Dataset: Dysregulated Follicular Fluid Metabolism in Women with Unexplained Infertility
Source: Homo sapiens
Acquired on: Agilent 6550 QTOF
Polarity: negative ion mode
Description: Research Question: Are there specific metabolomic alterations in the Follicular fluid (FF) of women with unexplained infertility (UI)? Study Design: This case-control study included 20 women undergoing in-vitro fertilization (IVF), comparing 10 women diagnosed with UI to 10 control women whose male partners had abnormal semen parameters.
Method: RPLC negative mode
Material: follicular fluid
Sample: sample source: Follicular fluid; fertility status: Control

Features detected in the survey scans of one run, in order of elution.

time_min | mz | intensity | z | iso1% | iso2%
1.43 | 178.8917 | 2.2e3 | - | - | -
1.43 | 361.0007 | 1.9e3 | - | - | -
1.43 | 219.0746 | 1.9e3 | - | - | -
1.43 | 118.9375 | 1.7e3 | - | - | -
1.43 | 376.7816 | 1.6e3 | - | - | -
1.43 | 354.7623 | 1.5e3 | - | - | -
1.43 | 320.8205 | 1.5e3 | - | - | -
1.43 | 236.0036 | 1.4e3 | - | - | -
1.43 | 378.7802 | 1.0e3 | - | - | -
1.43 | 109.0259 | 9.1e2 | - | - | -
1.43 | 376.9842 | 8.1e2 | - | - | -
1.43 | 404.9206 | 7.3e2 | - | - | -
1.48 | 203.0760 | 6.6e3 | - | - | -
1.48 | 211.9962 | 6.6e3 | - | - | -
1.48 | 176.8948 | 6.2e3 | - | - | -
1.48 | 274.1112 | 4.4e3 | 1 | 24 | -
1.48 | 259.0736 | 3.8e3 | - | - | -
1.48 | 293.0579 | 3.5e3 | 1 | 32 | -
1.48 | 263.0954 | 3.5e3 | - | - | -
1.48 | 318.8235 | 2.9e3 | - | - | -
1.48 | 146.0764 | 2.7e3 | - | - | -
1.48 | 213.0111 | 2.3e3 | - | - | -
1.48 | 332.0676 | 2.3e3 | - | - | -
1.48 | 198.9997 | 2.0e3 | - | - | -
1.48 | 261.0728 | 1.7e3 | - | - | -
1.48 | 134.0558 | 1.3e3 | - | - | -
1.48 | 119.0451 | 1.3e3 | - | - | -
1.48 | 142.0613 | 9.6e2 | - | - | -
1.48 | 369.1446 | 9.6e2 | - | - | -
1.48 | 379.0132 | 9.5e2 | - | - | -
1.48 | 121.0244 | 7.7e2 | - | - | -
1.53 | 170.8780 | 6.8e3 | - | - | -
1.53 | 156.9043 | 3.5e3 | - | - | -
1.53 | 265.0997 | 3.1e3 | - | - | -
1.53 | 212.8703 | 1.8e3 | - | - | -
1.53 | 230.8334 | 1.7e3 | - | - | -
1.53 | 321.0597 | 1.5e3 | - | - | -
1.53 | 214.8663 | 1.3e3 | - | - | -
1.53 | 312.8078 | 1.1e3 | - | - | -
1.53 | 277.8144 | 1.1e3 | - | - | -
1.53 | 358.8328 | 1.0e3 | - | - | -
1.53 | 332.9951 | 9.0e2 | - | - | -
1.53 | 159.8554 | 7.0e2 | - | - | -
1.53 | 336.8507 | 6.8e2 | - | - | -
1.53 | 288.7923 | 6.7e2 | - | - | -
1.59 | 228.8362 | 2.7e3 | - | - | -
1.59 | 254.8495 | 2.3e3 | - | - | -
1.59 | 274.8612 | 1.1e3 | - | - | -
1.59 | 428.9375 | 1.0e3 | - | - | -
1.59 | 380.8143 | 9.1e2 | - | - | -
1.59 | 283.2546 | 7.8e2 | - | - | -
1.65 | 216.9021 | 5.3e3 | - | - | -
1.65 | 218.8106 | 3.1e3 | - | - | -
1.65 | 273.8202 | 3.1e3 | - | - | -
1.65 | 220.8078 | 3.1e3 | - | - | -
1.65 | 275.8167 | 2.9e3 | - | - | -
1.65 | 360.9617 | 2.2e3 | - | - | -
1.65 | 344.9646 | 1.4e3 | - | - | -
1.65 | 141.8645 | 8.0e2 | - | - | -
1.65 | 374.9845 | 7.9e2 | - | - | -
1.65 | 496.8718 | 7.8e2 | - | - | -
1.65 | 214.0194 | 7.6e2 | - | - | -
1.65 | 435.1199 | 5.0e2 | - | - | -
1.71 | 302.9993 | 3.6e3 | - | - | -
1.71 | 300.9998 | 3.2e3 | - | - | -
1.71 | 362.9874 | 3.1e3 | - | - | -
1.71 | 358.9669 | 2.0e3 | - | - | -
1.71 | 389.1946 | 1.6e3 | 1 | 28 | -
1.71 | 307.0046 | 1.4e3 | - | - | -
1.71 | 436.9152 | 1.3e3 | - | - | -
1.71 | 442.9317 | 1.1e3 | - | - | -
1.71 | 320.9982 | 8.3e2 | - | - | -
1.71 | 451.1243 | 8.1e2 | - | - | -
1.71 | 644.9985 | 6.8e2 | - | - | -
1.71 | 207.0058 | 5.9e2 | - | - | -
1.71 | 421.0258 | 5.4e2 | - | - | -
1.71 | 620.9775 | 5.2e2 | - | - | -
1.71 | 402.9998 | 5.0e2 | - | - | -
1.71 | 646.9935 | 4.6e2 | - | - | -
1.72 | 259.0088 | 7.4e3 | - | - | -
1.72 | 180.8340 | 6.6e3 | - | - | -
1.72 | 294.9857 | 5.8e3 | 1 | 10 | -
1.72 | 305.0268 | 4.5e3 | - | - | -
1.72 | 261.0053 | 2.7e3 | - | - | -
1.72 | 136.8586 | 2.4e3 | - | - | -
1.72 | 384.9733 | 2.1e3 | - | - | -
1.72 | 445.1074 | 1.9e3 | - | - | -
1.72 | 393.1652 | 1.7e3 | - | - | -
1.72 | 352.9447 | 1.5e3 | - | - | -
1.72 | 270.1390 | 1.3e3 | - | - | -
1.72 | 433.1218 | 1.2e3 | - | - | -
1.72 | 380.9551 | 1.2e3 | - | - | -
1.72 | 505.0647 | 1.1e3 | - | - | -
1.72 | 412.8988 | 1.1e3 | - | - | -
1.72 | 118.9361 | 1.0e3 | - | - | -
1.72 | 182.8308 | 1.0e3 | - | - | -
1.72 | 180.9807 | 8.5e2 | - | - | -
1.72 | 269.0356 | 8.2e2 | - | - | -
1.72 | 587.0354 | 8.2e2 | - | - | -
1.72 | 248.0516 | 8.0e2 | - | - | -
1.72 | 170.9827 | 6.9e2 | - | - | -
1.72 | 484.9118 | 6.1e2 | - | - | -
1.74 | 132.8630 | 5.6e3 | - | - | -
1.74 | 378.9576 | 2.2e3 | - | - | -
1.74 | 274.9818 | 2.2e3 | - | - | -
1.74 | 253.0712 | 2.0e3 | - | - | -
1.74 | 244.0421 | 1.5e3 | - | - | -
1.74 | 172.0094 | 1.4e3 | - | - | -
1.74 | 462.9315 | 1.3e3 | - | - | -
1.74 | 418.9156 | 1.3e3 | - | - | -
1.74 | 400.9389 | 1.0e3 | - | - | -
1.74 | 529.0792 | 9.2e2 | - | - | -
1.74 | 276.9828 | 8.8e2 | - | - | -
1.74 | 410.9043 | 7.3e2 | - | - | -
1.74 | 324.9904 | 6.9e2 | - | - | -
1.74 | 447.1544 | 6.8e2 | - | - | -
1.74 | 343.9871 | 6.2e2 | - | - | -
1.74 | 221.0628 | 5.9e2 | - | - | -
1.74 | 502.8857 | 5.6e2 | - | - | -
1.74 | 325.0338 | 5.4e2 | - | - | -
1.74 | 476.8701 | 4.7e2 | - | - | -
1.78 | 134.8610 | 6.2e3 | - | - | -
1.78 | 356.9716 | 2.7e3 | - | - | -
1.78 | 354.9411 | 1.5e3 | - | - | -
1.78 | 144.0409 | 1.5e3 | - | - | -
1.78 | 222.8016 | 1.2e3 | - | - | -
1.78 | 166.9208 | 9.1e2 | - | - | -
1.78 | 162.0147 | 7.4e2 | - | - | -
1.78 | 376.9294 | 7.4e2 | - | - | -
1.78 | 489.0687 | 7.3e2 | - | - | -
1.78 | 374.9242 | 6.2e2 | - | - | -
1.78 | 152.9116 | 4.4e2 | - | - | -
1.78 | 394.9900 | 4.0e2 | - | - | -
1.80 | 227.0304 | 6.3e3 | - | - | -
1.80 | 296.9834 | 2.7e3 | - | - | -
1.80 | 327.0036 | 1.3e3 | - | - | -
1.80 | 386.9740 | 1.1e3 | - | - | -
1.80 | 424.9792 | 9.1e2 | - | - | -
1.80 | 180.9058 | 8.8e2 | - | - | -
1.80 | 260.0137 | 7.4e2 | - | - | -
1.80 | 274.8236 | 5.7e2 | - | - | -
1.80 | 401.0109 | 5.7e2 | - | - | -
1.80 | 127.8661 | 5.3e2 | - | - | -
1.80 | 204.8202 | 4.2e2 | - | - | -
1.86 | 236.9051 | 8.0e2 | - | - | -
1.86 | 118.0257 | 7.2e2 | - | - | -
1.86 | 194.9225 | 6.5e2 | - | - | -
1.86 | 162.9957 | 4.9e2 | - | - | -
1.86 | 505.0010 | 4.7e2 | - | - | -
1.90 | 348.9918 | 5.1e3 | - | - | -
1.90 | 172.8751 | 2.9e3 | - | - | -
1.90 | 172.8347 | 1.4e3 | - | - | -
1.90 | 348.1364 | 1.3e3 | - | - | -
1.90 | 232.8693 | 8.4e2 | - | - | -
1.90 | 188.9861 | 6.8e2 | - | - | -
1.90 | 124.8866 | 4.9e2 | - | - | -
1.91 | 174.9506 | 1.5e3 | - | - | -
1.91 | 220.9230 | 5.7e2 | - | - | -
1.91 | 452.0233 | 5.5e2 | - | - | -
1.91 | 377.0772 | 4.0e2 | - | - | -
1.95 | 152.9910 | 1.5e3 | - | - | -
1.95 | 228.0361 | 9.3e2 | - | - | -
1.95 | 370.0773 | 9.1e2 | - | - | -
1.95 | 208.8451 | 8.3e2 | - | - | -
1.95 | 584.1143 | 6.7e2 | - | - | -
1.99 | 168.0365 | 1.9e3 | - | - | -
1.99 | 186.8516 | 9.4e2 | - | - | -
1.99 | 544.1040 | 8.8e2 | - | - | -
1.99 | 549.1626 | 8.6e2 | - | - | -
1.99 | 280.9806 | 6.7e2 | - | - | -
1.99 | 435.9917 | 6.6e2 | - | - | -
1.99 | 141.8636 | 6.2e2 | - | - | -
1.99 | 202.9912 | 5.5e2 | - | - | -
1.99 | 248.9255 | 4.3e2 | - | - | -
1.99 | 165.8329 | 4.0e2 | - | - | -
2.05 | 486.1454 | 4.2e3 | 1 | 21 | -
2.05 | 164.9219 | 2.6e3 | - | - | -
2.05 | 288.0061 | 1.3e3 | - | - | -
2.05 | 409.9708 | 9.5e2 | - | - | -
2.05 | 607.1208 | 8.8e2 | - | - | -
2.05 | 433.9924 | 8.4e2 | - | - | -
2.05 | 465.9383 | 7.9e2 | - | - | -
2.05 | 300.0295 | 7.5e2 | - | - | -
2.05 | 609.1178 | 6.7e2 | - | - | -
2.05 | 350.1350 | 6.3e2 | - | - | -
2.05 | 422.9162 | 5.9e2 | - | - | -
2.05 | 491.9522 | 5.5e2 | - | - | -
2.05 | 471.9674 | 5.4e2 | - | - | -
2.05 | 232.8320 | 5.2e2 | - | - | -
2.05 | 546.1004 | 5.1e2 | - | - | -
2.05 | 493.9460 | 4.7e2 | - | - | -
2.05 | 447.0376 | 4.6e2 | - | - | -
2.05 | 463.9181 | 4.6e2 | - | - | -
2.08 | 147.0759 | 2.0e3 | - | - | -
2.08 | 206.8548 | 1.1e3 | - | - | -
2.08 | 152.9872 | 1.0e3 | - | - | -
2.08 | 467.9371 | 8.0e2 | - | - | -
2.08 | 360.0517 | 7.2e2 | - | - | -
2.08 | 305.0364 | 6.3e2 | - | - | -
2.08 | 459.9214 | 4.8e2 | - | - | -
2.08 | 401.9630 | 4.7e2 | - | - | -
2.10 | 407.9776 | 1.4e3 | - | - | -
2.10 | 180.9067 | 7.5e2 | - | - | -
2.10 | 174.8720 | 6.7e2 | - | - | -
2.10 | 225.0135 | 6.1e2 | - | - | -
2.10 | 248.9831 | 5.4e2 | - | - | -
2.10 | 121.0265 | 5.0e2 | - | - | -
2.10 | 181.8925 | 3.9e2 | - | - | -
2.10 | 472.9402 | 3.6e2 | - | - | -
2.10 | 539.0454 | 3.3e2 | - | - | -
2.12 | 289.0011 | 3.8e3 | 1 | 18 | -
2.12 | 141.8851 | 1.8e3 | - | - | -
2.12 | 338.9464 | 1.6e3 | - | - | -
2.12 | 223.8305 | 1.2e3 | - | - | -
2.12 | 143.8822 | 8.4e2 | - | - | -
2.12 | 154.9437 | 8.3e2 | - | - | -
2.12 | 244.0328 | 7.0e2 | - | - | -
2.12 | 277.8149 | 5.9e2 | - | - | -
2.12 | 254.9781 | 5.7e2 | - | - | -
2.12 | 234.9213 | 5.3e2 | - | - | -
2.12 | 318.9855 | 4.9e2 | - | - | -
2.15 | 297.0349 | 1.1e3 | - | - | -
2.15 | 174.9199 | 9.3e2 | - | - | -
2.15 | 158.8882 | 8.8e2 | - | - | -
2.15 | 261.8091 | 5.5e2 | - | - | -
2.15 | 142.9404 | 4.3e2 | - | - | -
2.15 | 159.8412 | 4.0e2 | - | - | -
2.15 | 312.9772 | 4.0e2 | - | - | -
2.15 | 114.9270 | 3.3e2 | - | - | -
2.15 | 249.0273 | 3.1e2 | - | - | -
2.15 | 311.0003 | 2.5e2 | - | - | -
2.20 | 156.8910 | 3.7e3 | - | - | -
2.20 | 481.0856 | 2.3e3 | 1 | 29 | -
2.20 | 133.0606 | 2.0e3 | - | - | -
2.20 | 180.9773 | 7.6e2 | - | - | -
2.20 | 214.8613 | 6.1e2 | - | - | -
2.20 | 260.7795 | 5.5e2 | - | - | -
2.20 | 142.9884 | 5.4e2 | - | - | -
2.20 | 265.8408 | 4.0e2 | - | - | -
2.20 | 357.1505 | 3.3e2 | - | - | -
2.23 | 176.8947 | 1.8e3 | - | - | -
2.23 | 340.9441 | 1.2e3 | - | - | -
2.23 | 346.9613 | 8.9e2 | - | - | -
2.23 | 327.0124 | 7.7e2 | - | - | -
2.23 | 294.8062 | 7.3e2 | - | - | -
2.23 | 315.0048 | 6.7e2 | - | - | -
2.23 | 264.7752 | 6.2e2 | - | - | -
2.23 | 266.7889 | 5.9e2 | - | - | -
2.23 | 290.7866 | 4.2e2 | - | - | -
2.28 | 213.0161 | 3.5e3 | - | - | -
2.28 | 358.9860 | 8.4e2 | - | - | -
2.28 | 304.9783 | 7.0e2 | - | - | -
2.28 | 518.1546 | 5.6e2 | - | - | -
2.28 | 126.8984 | 4.9e2 | - | - | -
2.28 | 121.0243 | 4.1e2 | - | - | -
2.28 | 350.1447 | 4.1e2 | - | - | -
2.28 | 430.9365 | 3.8e2 | - | - | -
2.30 | 166.9201 | 7.1e2 | - | - | -
2.30 | 172.9867 | 6.2e2 | - | - | -
2.30 | 154.9883 | 5.0e2 | - | - | -
2.30 | 346.8848 | 4.1e2 | - | - | -
2.30 | 288.7881 | 3.7e2 | - | - | -
2.30 | 483.0832 | 3.6e2 | - | - | -
2.30 | 323.0054 | 3.5e2 | - | - | -
2.30 | 148.9450 | 3.1e2 | - | - | -
2.31 | 288.0092 | 1.4e3 | - | - | -
2.31 | 163.8357 | 1.1e3 | - | - | -
2.31 | 170.8252 | 8.9e2 | - | - | -
2.31 | 326.7538 | 2.3e2 | - | - | -
2.33 | 216.8997 | 1.6e3 | - | - | -
2.33 | 308.9913 | 5.4e2 | - | - | -
2.33 | 167.8309 | 5.1e2 | - | - | -
2.33 | 252.8762 | 4.8e2 | - | - | -
2.33 | 208.8968 | 4.4e2 | - | - | -
2.33 | 192.9283 | 4.1e2 | - | - | -
2.37 | 213.0149 | 2.8e3 | - | - | -
2.37 | 169.8291 | 6.6e2 | - | - | -
2.37 | 171.0143 | 5.5e2 | - | - | -
2.37 | 342.9385 | 4.1e2 | - | - | -
2.39 | 141.8655 | 7.0e2 | - | - | -
2.39 | 356.9838 | 5.5e2 | - | - | -
2.39 | 326.9815 | 5.2e2 | - | - | -
2.39 | 296.9910 | 4.7e2 | - | - | -
2.39 | 244.0292 | 4.6e2 | - | - | -
2.39 | 456.8582 | 4.2e2 | - | - | -
2.39 | 333.1069 | 3.8e2 | - | - | -
2.39 | 331.1210 | 3.6e2 | - | - | -
2.39 | 278.9839 | 3.6e2 | - | - | -
2.39 | 269.0184 | 3.6e2 | - | - | -
2.39 | 306.9333 | 3.4e2 | - | - | -
2.39 | 316.9875 | 3.4e2 | - | - | -
2.40 | 283.2531 | 7.6e2 | - | - | -
2.40 | 178.9738 | 6.8e2 | - | - | -
2.40 | 300.9879 | 6.0e2 | - | - | -
2.40 | 370.9800 | 4.4e2 | - | - | -
2.42 | 344.9627 | 1.5e3 | - | - | -
2.42 | 174.9166 | 8.9e2 | - | - | -
2.42 | 170.8286 | 8.7e2 | - | - | -
2.42 | 220.9207 | 8.2e2 | - | - | -
2.42 | 204.9852 | 7.5e2 | - | - | -
2.42 | 238.0826 | 5.6e2 | - | - | -
2.42 | 277.8163 | 4.4e2 | - | - | -
2.42 | 233.0481 | 4.1e2 | - | - | -
2.42 | 398.9031 | 3.6e2 | - | - | -
2.42 | 115.0363 | 2.5e2 | - | - | -
2.44 | 266.9801 | 6.7e2 | - | - | -
2.44 | 202.7978 | 6.3e2 | - | - | -
2.44 | 142.9433 | 6.3e2 | - | - | -
2.44 | 187.8665 | 4.8e2 | - | - | -
2.44 | 178.9881 | 4.5e2 | - | - | -
2.44 | 315.8268 | 4.4e2 | - | - | -
2.44 | 358.0265 | 3.9e2 | - | - | -
2.44 | 273.1245 | 3.9e2 | - | - | -
2.44 | 284.9747 | 3.8e2 | - | - | -
2.45 | 312.8739 | 6.7e2 | - | - | -
2.45 | 320.9904 | 5.4e2 | - | - | -
2.45 | 306.9943 | 5.2e2 | - | - | -
2.45 | 349.0994 | 4.8e2 | - | - | -
2.45 | 264.9822 | 4.1e2 | - | - | -
2.45 | 152.9740 | 3.5e2 | - | - | -
2.47 | 340.9469 | 8.6e2 | - | - | -
2.47 | 482.0934 | 6.6e2 | - | - | -
2.47 | 290.0053 | 6.0e2 | - | - | -
2.47 | 282.9742 | 5.9e2 | - | - | -
2.47 | 159.8553 | 5.7e2 | - | - | -
2.47 | 117.9208 | 5.6e2 | - | - | -
2.47 | 247.0409 | 5.4e2 | - | - | -
2.47 | 310.9882 | 5.3e2 | - | - | -
2.49 | 159.0979 | 7.2e2 | - | - | -
2.49 | 215.0241 | 6.2e2 | - | - | -
2.49 | 222.8031 | 6.0e2 | - | - | -
2.49 | 262.9882 | 5.3e2 | - | - | -
2.49 | 168.9864 | 5.2e2 | - | - | -
2.49 | 276.9876 | 5.0e2 | - | - | -
2.49 | 270.9741 | 4.9e2 | - | - | -
2.49 | 154.9886 | 4.8e2 | - | - | -
2.49 | 419.9511 | 4.7e2 | - | - | -
2.49 | 251.1069 | 3.8e2 | - | - | -
2.50 | 172.9210 | 8.1e2 | - | - | -
2.50 | 236.9067 | 6.2e2 | - | - | -
2.50 | 296.9023 | 4.5e2 | - | - | -
2.50 | 194.9248 | 4.2e2 | - | - | -
2.50 | 263.8433 | 4.0e2 | - | - | -
2.50 | 181.8926 | 3.5e2 | - | - | -
2.50 | 176.9957 | 2.6e2 | - | - | -
2.52 | 167.0163 | 9.3e2 | - | - | -
2.52 | 134.0661 | 7.0e2 | - | - | -
2.52 | 186.9732 | 6.0e2 | - | - | -
2.52 | 273.0269 | 5.8e2 | - | - | -
2.52 | 342.1108 | 3.8e2 | - | - | -
2.57 | 297.9874 | 6.8e2 | - | - | -
2.57 | 259.0592 | 6.7e2 | - | - | -
2.57 | 214.9218 | 4.0e2 | - | - | -
2.57 | 222.9986 | 4.0e2 | - | - | -
2.57 | 342.1159 | 3.6e2 | - | - | -
2.58 | 223.8339 | 1.8e3 | - | - | -
2.58 | 406.9488 | 5.5e2 | - | - | -
2.58 | 238.0801 | 4.7e2 | - | - | -
2.58 | 207.0964 | 4.3e2 | - | - | -
2.58 | 376.9703 | 4.2e2 | - | - | -
2.60 | 154.9135 | 3.5e3 | - | - | -
2.60 | 152.8756 | 7.2e2 | - | - | -
2.60 | 182.9496 | 6.2e2 | - | - | -
2.60 | 210.8943 | 5.6e2 | - | - | -
2.60 | 314.8715 | 4.4e2 | - | - | -
2.60 | 472.9409 | 3.6e2 | - | - | -
2.62 | 143.8784 | 6.2e2 | - | - | -
2.62 | 331.1221 | 4.3e2 | - | - | -
2.62 | 419.0942 | 4.2e2 | - | - | -
2.62 | 413.9506 | 3.4e2 | - | - | -
2.62 | 174.9900 | 2.9e2 | - | - | -
2.63 | 283.2569 | 1.1e3 | - | - | -
2.63 | 154.9550 | 1.0e3 | - | - | -
2.63 | 346.9632 | 7.4e2 | - | - | -
2.63 | 160.9110 | 6.4e2 | - | - | -
2.63 | 232.9224 | 5.4e2 | - | - | -
2.63 | 236.9823 | 5.0e2 | - | - | -
2.63 | 275.0186 | 4.8e2 | - | - | -
2.63 | 166.9896 | 4.8e2 | - | - | -
2.63 | 295.0450 | 3.9e2 | - | - | -
2.65 | 200.1057 | 1.3e3 | - | - | -
2.65 | 254.9809 | 7.1e2 | - | - | -
2.65 | 294.8100 | 4.4e2 | - | - | -
2.65 | 218.9232 | 4.3e2 | - | - | -
2.65 | 238.9904 | 2.7e2 | - | - | -
2.67 | 358.9870 | 7.8e2 | - | - | -
2.67 | 312.8789 | 6.3e2 | - | - | -
2.67 | 146.9831 | 5.6e2 | - | - | -
2.67 | 270.9767 | 4.8e2 | - | - | -
2.67 | 225.0136 | 4.5e2 | - | - | -
2.67 | 356.9892 | 4.2e2 | - | - | -
2.67 | 152.9881 | 4.0e2 | - | - | -
2.68 | 242.9827 | 9.0e2 | - | - | -
2.68 | 327.0837 | 6.4e2 | - | - | -
2.68 | 317.0026 | 5.7e2 | - | - | -
2.68 | 353.0009 | 4.8e2 | - | - | -
2.68 | 264.9831 | 4.7e2 | - | - | -
2.68 | 306.9921 | 4.3e2 | - | - | -
2.68 | 115.0540 | 4.2e2 | - | - | -
2.68 | 187.8640 | 4.1e2 | - | - | -
